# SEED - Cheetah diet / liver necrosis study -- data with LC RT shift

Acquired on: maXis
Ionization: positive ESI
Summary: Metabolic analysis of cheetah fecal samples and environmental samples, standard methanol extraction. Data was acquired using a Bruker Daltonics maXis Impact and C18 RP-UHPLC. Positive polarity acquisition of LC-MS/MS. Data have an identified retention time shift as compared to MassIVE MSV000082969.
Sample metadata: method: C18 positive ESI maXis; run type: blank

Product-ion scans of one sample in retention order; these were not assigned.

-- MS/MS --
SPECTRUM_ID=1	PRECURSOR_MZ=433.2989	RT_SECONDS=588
m/z,INTENSITY
164.9858,36
179.0016,100
180.9816,36
194.9968,63
195.9943,12
196.9760,18
197.0113,43
198.9918,23
210.9915,28
213.0056,39
214.9868,25
229.0014,57
230.0014,10
232.9941,10
247.0133,12
249.0807,15
267.0906,25
433.2959,16

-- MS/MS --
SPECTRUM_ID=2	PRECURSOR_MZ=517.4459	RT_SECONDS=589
m/z,INTENSITY
82.9453,15
121.0134,87
123.0412,18
137.0078,100
153.0032,69
155.0197,31
171.0148,27
205.1101,24
223.1158,26
239.1123,16
295.1545,15
391.3014,20
475.3961,37
515.3533,28
515.4390,24

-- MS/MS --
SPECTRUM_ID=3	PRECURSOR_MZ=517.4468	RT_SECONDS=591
m/z,INTENSITY
121.0155,100
137.0088,76
137.0585,30
140.0659,40
153.0027,55
171.0161,69
172.0205,30
181.0838,30
222.1030,25
223.1193,80
239.1185,35
286.8355,28
351.1785,28
475.3982,55
515.3541,45
515.3896,73
515.4456,76

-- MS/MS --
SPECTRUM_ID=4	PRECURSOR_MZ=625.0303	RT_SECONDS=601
m/z,INTENSITY
477.9898,5
540.0066,11
558.0177,4
622.0289,100
623.0316,17

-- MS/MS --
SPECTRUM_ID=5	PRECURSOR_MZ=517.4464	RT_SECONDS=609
m/z,INTENSITY
121.0143,73
123.0407,31
137.0068,100
153.0034,62
155.0176,42
171.0126,49
205.1077,40
223.1160,47
224.1196,26
237.1050,26
239.1121,52
281.0492,26
391.3032,61
457.3885,62
475.3997,89
476.4048,27
515.3987,35
515.4386,30

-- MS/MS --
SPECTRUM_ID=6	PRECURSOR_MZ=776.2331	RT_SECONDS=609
m/z,INTENSITY
167.0551,7
223.0644,24
225.0437,10
267.0005,8
281.0511,21
285.0106,15
299.0614,33
300.0636,8
341.0170,14
355.0703,100
356.0716,29
357.0679,19
359.0291,30
371.1020,29
372.1028,12
429.0872,22
430.0885,11
445.1194,8

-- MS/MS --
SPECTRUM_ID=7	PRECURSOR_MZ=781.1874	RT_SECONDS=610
m/z,INTENSITY
223.0639,8
281.0519,4
285.0093,6
286.0104,4
299.0627,8
300.0625,5
301.0615,5
355.0703,16
356.0703,15
357.0675,14
358.0697,6
359.0300,7
360.0304,4
361.0272,6
371.0990,5
373.0970,5
431.0874,4
781.1871,100

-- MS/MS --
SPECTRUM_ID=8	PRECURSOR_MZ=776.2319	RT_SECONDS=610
m/z,INTENSITY
223.0635,32
225.0438,9
266.9999,10
281.0515,15
285.0093,18
297.0829,10
299.0626,37
300.0635,11
341.0173,19
355.0706,100
356.0704,32
357.0691,18
359.0287,29
360.0284,10
371.1008,31
372.1035,12
429.0887,19
430.0899,10

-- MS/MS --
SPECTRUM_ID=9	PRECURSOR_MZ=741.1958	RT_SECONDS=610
m/z,INTENSITY
147.0664,15
149.0442,40
167.0569,23
221.0843,24
225.0416,21
239.0970,32
281.0517,56
282.0508,20
299.0613,100
300.0627,27
341.0199,31
342.0219,14
344.9778,16
355.0680,24
359.0274,54
360.0297,17
415.0377,31
429.0899,13

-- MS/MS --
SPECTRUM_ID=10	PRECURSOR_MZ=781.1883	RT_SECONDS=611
m/z,INTENSITY
223.0631,10
224.0674,5
225.0556,6
281.0516,8
285.0109,5
299.0641,10
300.0639,10
355.0702,24
356.0724,19
357.0674,23
359.0324,7
360.0317,7
361.0249,6
371.1009,5
372.1005,4
430.0899,5
431.0878,6
781.1860,100

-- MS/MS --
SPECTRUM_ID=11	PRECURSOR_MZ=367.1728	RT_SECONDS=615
m/z,INTENSITY
101.0596,36
164.9277,50
193.0847,53
237.1111,100
365.1487,37
365.1987,40

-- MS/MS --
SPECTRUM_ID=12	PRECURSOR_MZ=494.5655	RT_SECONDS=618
m/z,INTENSITY
123.0446,2
140.0706,2
181.0848,2
190.8754,2
221.1137,2
239.0928,2
270.3133,3
279.1580,2
318.7939,6
336.8018,3
354.8153,2
361.7946,2
363.7894,3
379.7953,2
381.8006,3
426.7938,2
491.3324,2
494.5671,100

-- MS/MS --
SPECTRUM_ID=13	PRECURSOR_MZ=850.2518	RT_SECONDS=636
m/z,INTENSITY
149.0449,8
223.0643,23
225.0436,9
266.9994,8
281.0516,16
285.0112,18
299.0622,28
341.0183,16
355.0703,100
356.0703,35
357.0670,21
359.0287,27
360.0287,8
371.1013,36
372.1011,12
429.0882,25
430.0892,9
445.1202,10

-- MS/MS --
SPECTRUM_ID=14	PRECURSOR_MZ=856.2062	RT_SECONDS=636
m/z,INTENSITY
223.0632,18
286.0121,9
299.0639,17
300.0655,11
301.0607,16
355.0695,43
356.0710,38
357.0685,48
358.0696,25
359.0323,13
359.0608,10
361.0274,14
371.0999,13
372.1035,10
373.0969,16
374.0981,9
431.0870,13
856.2057,100

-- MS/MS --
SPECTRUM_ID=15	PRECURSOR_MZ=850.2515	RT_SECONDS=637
m/z,INTENSITY
223.0641,22
281.0514,15
285.0105,16
297.0832,9
299.0609,30
300.0637,8
341.0182,13
355.0705,100
356.0699,32
357.0676,22
359.0290,28
360.0284,9
371.1010,30
372.1010,15
373.0963,9
429.0881,19
430.0876,8
445.1192,10

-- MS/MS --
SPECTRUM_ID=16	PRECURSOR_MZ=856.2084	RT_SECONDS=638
m/z,INTENSITY
223.0632,19
287.0089,13
299.0598,17
300.0623,19
355.0687,65
356.0738,41
357.0699,65
358.0677,22
359.0290,13
359.0655,11
360.0287,15
361.0262,14
371.1035,13
372.1021,15
373.0979,17
431.0896,11
432.0874,12
856.2060,100

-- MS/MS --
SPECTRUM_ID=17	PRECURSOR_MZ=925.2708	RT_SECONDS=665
m/z,INTENSITY
223.0640,16
281.0530,14
285.0101,14
297.0817,8
299.0617,28
341.0171,15
355.0703,100
356.0707,30
357.0677,20
359.0285,29
360.0295,8
371.1012,38
372.1029,12
373.0968,10
429.0891,36
430.0892,12
445.1186,12
922.0114,10

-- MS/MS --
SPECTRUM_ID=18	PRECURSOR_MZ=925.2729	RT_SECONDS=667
m/z,INTENSITY
223.0641,22
225.0442,12
281.0518,18
285.0108,18
299.0622,29
341.0187,15
355.0704,100
356.0717,43
357.0691,23
359.0290,33
360.0280,11
371.1017,44
372.1024,12
429.0892,33
430.0907,12
431.0864,12
445.1206,16
922.0128,18

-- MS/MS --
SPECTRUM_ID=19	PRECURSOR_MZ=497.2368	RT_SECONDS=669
m/z,INTENSITY
121.0621,7
123.0417,10
181.0828,6
183.0636,6
193.0832,6
209.0793,8
270.3177,6
318.7905,21
336.8066,15
363.7877,11
381.7988,7
408.7932,7
426.8010,8
494.3283,7
494.5659,100
495.2512,11
495.2956,7
495.5700,50

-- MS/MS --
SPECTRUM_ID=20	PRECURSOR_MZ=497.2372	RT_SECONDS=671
m/z,INTENSITY
123.0424,22
137.0565,7
179.0662,7
181.0820,9
193.0834,7
253.1064,10
270.3146,7
289.7894,7
318.7911,19
336.7992,8
363.7916,8
381.8035,11
408.7854,11
437.2109,7
494.5668,100
495.2476,10
495.2984,13
495.5693,40

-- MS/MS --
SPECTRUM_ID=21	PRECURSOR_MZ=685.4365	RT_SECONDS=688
m/z,INTENSITY
685.2604,1
685.4365,100
685.5646,1

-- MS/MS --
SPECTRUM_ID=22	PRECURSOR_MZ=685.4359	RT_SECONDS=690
m/z,INTENSITY
685.4356,100

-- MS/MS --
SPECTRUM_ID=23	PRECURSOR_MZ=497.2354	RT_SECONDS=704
m/z,INTENSITY
123.0398,24
137.0577,12
158.9651,10
165.0889,7
181.0828,10
193.0814,10
207.1010,6
209.0778,11
221.1137,6
223.0940,7
270.3158,6
336.8027,9
408.7877,6
494.5648,100
495.2020,8
495.2542,9
495.3178,13
495.5711,60

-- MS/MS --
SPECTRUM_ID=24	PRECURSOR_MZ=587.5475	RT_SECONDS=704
m/z,INTENSITY
123.0430,8
137.0582,7
179.1032,6
181.0880,7
255.1197,8
307.1591,6
349.1594,5
585.4175,5
585.4966,6
587.5532,100

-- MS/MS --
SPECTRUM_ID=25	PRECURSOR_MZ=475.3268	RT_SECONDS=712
m/z,INTENSITY
90.9764,2
131.0111,2
140.0703,8
209.0844,2
473.3074,5
473.3462,11
473.4005,2
475.3265,100

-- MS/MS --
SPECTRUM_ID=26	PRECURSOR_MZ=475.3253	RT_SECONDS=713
m/z,INTENSITY
90.9776,3
123.0433,4
140.0674,6
179.1067,2
191.0674,2
239.0918,2
473.3437,12
475.3269,100

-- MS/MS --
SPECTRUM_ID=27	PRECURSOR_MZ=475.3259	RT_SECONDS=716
m/z,INTENSITY
119.9544,2
124.0478,2
132.9883,3
137.0536,2
140.0689,17
193.0813,3
419.1956,2
473.3150,7
473.3467,11
473.3969,3
475.3270,100

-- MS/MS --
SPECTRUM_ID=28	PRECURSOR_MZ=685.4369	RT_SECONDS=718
m/z,INTENSITY
123.0396,6
140.0697,14
179.1089,5
181.0826,7
197.0774,7
218.9205,6
223.0936,9
226.9520,9
330.0150,5
359.0298,5
464.8510,5
683.4338,10
685.4352,100

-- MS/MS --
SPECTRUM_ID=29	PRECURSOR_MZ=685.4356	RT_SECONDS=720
m/z,INTENSITY
121.0627,4
123.0429,4
140.0689,25
197.0805,7
216.9231,5
255.1233,4
283.1187,5
313.0570,4
683.3619,5
683.4152,10
685.4366,100

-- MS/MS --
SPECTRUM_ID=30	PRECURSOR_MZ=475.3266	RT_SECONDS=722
m/z,INTENSITY
80.9470,4
123.0399,3
140.0678,17
184.9769,3
193.0854,4
473.3439,22
473.4000,5
475.3270,100

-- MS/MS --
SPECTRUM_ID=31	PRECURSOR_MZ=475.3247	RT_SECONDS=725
m/z,INTENSITY
90.9752,7
103.0154,5
132.9866,9
140.0689,31
205.0825,5
209.0786,5
237.1121,5
473.3382,13
473.3838,6
475.3256,100
